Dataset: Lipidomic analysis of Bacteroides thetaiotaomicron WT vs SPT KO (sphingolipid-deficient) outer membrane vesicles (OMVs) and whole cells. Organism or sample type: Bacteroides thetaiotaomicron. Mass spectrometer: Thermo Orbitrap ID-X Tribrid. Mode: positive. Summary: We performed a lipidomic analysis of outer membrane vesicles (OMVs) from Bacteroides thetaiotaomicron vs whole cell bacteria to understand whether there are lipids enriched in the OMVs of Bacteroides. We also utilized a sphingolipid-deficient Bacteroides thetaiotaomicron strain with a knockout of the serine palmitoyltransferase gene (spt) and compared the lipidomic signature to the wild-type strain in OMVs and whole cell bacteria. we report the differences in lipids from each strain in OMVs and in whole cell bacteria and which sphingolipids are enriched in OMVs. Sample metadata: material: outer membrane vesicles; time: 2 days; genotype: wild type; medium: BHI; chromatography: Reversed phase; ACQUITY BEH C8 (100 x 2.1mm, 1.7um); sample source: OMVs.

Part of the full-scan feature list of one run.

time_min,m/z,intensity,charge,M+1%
8.40,572.826,5.0e4,-,-
8.41,590.476,2.7e5,1,44
8.41,606.441,1.6e5,1,37
8.41,639.531,1.5e5,1,42
8.41,612.458,5.8e4,1,39
8.44,860.610,6.0e4,-,-
8.45,581.573,9.1e4,1,33
8.45,553.459,5.7e4,-,-
8.45,712.489,1.0e5,1,43
8.45,732.553,5.1e4,-,-
8.47,950.371,7.1e4,-,-
8.47,697.481,3.3e5,2,89
8.47,852.429,2.2e5,1,44
8.47,798.457,2.2e5,1,44
8.47,737.449,1.9e5,2,73
8.47,708.472,1.7e5,2,81
8.47,860.428,1.6e5,1,41
8.47,719.463,1.5e5,2,95
8.47,820.413,1.5e5,1,47
8.47,888.400,1.5e5,1,40
8.47,866.445,1.2e5,1,28
8.47,1377.989,1.1e5,1,89
8.47,753.457,9.9e4,2,75
8.47,920.417,8.2e4,-,-
8.47,928.415,7.9e4,1,50
8.47,930.388,7.6e4,1,73
8.47,902.416,7.5e4,-,-
8.47,400.707,6.8e4,-,-
8.47,956.388,6.4e4,-,-
8.47,1047.222,6.3e4,2,105
8.47,1069.203,5.5e4,2,131
8.47,970.403,5.3e4,-,-
8.47,807.449,5.0e4,-,-
8.47,869.419,4.9e4,-,-
8.48,776.475,2.8e5,1,40
8.48,846.412,2.8e5,1,41
8.48,726.457,1.3e5,2,91
8.48,790.459,1.2e5,1,26
8.48,801.432,1.1e5,1,38
8.48,914.400,9.3e4,1,53
8.48,377.704,9.3e4,2,39
8.48,1421.953,6.9e4,1,78
8.48,964.386,6.5e4,1,50
8.48,1399.970,6.1e4,-,-
8.48,387.708,5.9e4,-,-
8.48,826.430,5.1e4,-,-
8.48,789.428,5.1e4,2,79
8.48,792.436,4.8e4,-,-
8.49,779.450,9.0e4,1,50
8.49,863.402,5.1e4,-,-
8.49,752.604,7.5e4,1,49
8.50,663.529,1.0e5,1,40
8.50,561.449,9.4e4,-,-
8.51,282.204,1.4e5,-,-
8.52,967.758,2.4e5,1,65
8.53,535.355,7.5e4,-,-
8.53,842.576,6.3e4,1,49
8.53,825.549,4.9e4,1,56
8.54,1075.909,2.6e5,1,68
8.54,565.423,2.5e5,1,36
8.54,299.258,2.2e5,1,19
8.54,565.519,5.8e4,1,52
8.54,495.381,5.7e4,1,50
8.55,285.242,2.2e5,1,17
8.55,686.568,1.7e5,1,48
8.55,691.524,1.7e5,1,50
8.55,775.476,7.7e4,-,-
8.55,651.531,7.0e4,1,44
8.55,713.506,4.8e4,1,62
8.55,527.467,1.9e5,1,38
8.55,707.489,1.5e5,1,46
8.56,271.227,2.4e5,1,16
8.56,489.313,1.0e5,1,33
8.60,758.570,1.6e5,1,47
8.60,716.523,2.8e5,1,42
8.60,456.864,6.3e4,-,-
8.62,443.304,1.6e5,-,-
8.62,450.873,9.6e4,-,-
8.62,546.449,5.1e4,-,-
8.62,665.583,1.3e5,1,45
8.62,639.567,4.8e4,-,-
8.63,530.837,5.9e4,-,-
8.64,585.449,5.0e4,1,43
8.66,678.411,6.3e4,-,-
8.66,860.610,5.2e4,-,-
8.67,834.428,5.9e4,-,-
8.67,815.448,4.9e4,-,-
8.68,730.470,3.0e5,1,46
8.68,798.457,2.5e5,1,37
8.68,776.475,1.7e5,1,41
8.68,736.486,1.7e5,1,50
8.68,551.504,1.6e5,1,39
8.68,860.428,1.2e5,-,-
8.68,790.492,8.9e4,-,-
8.68,704.523,2.5e5,1,41
8.68,582.510,1.7e5,-,-
8.68,696.650,1.7e5,1,58
8.68,570.386,1.4e5,-,-
8.68,812.472,8.7e4,1,71
8.68,991.840,8.5e4,-,-
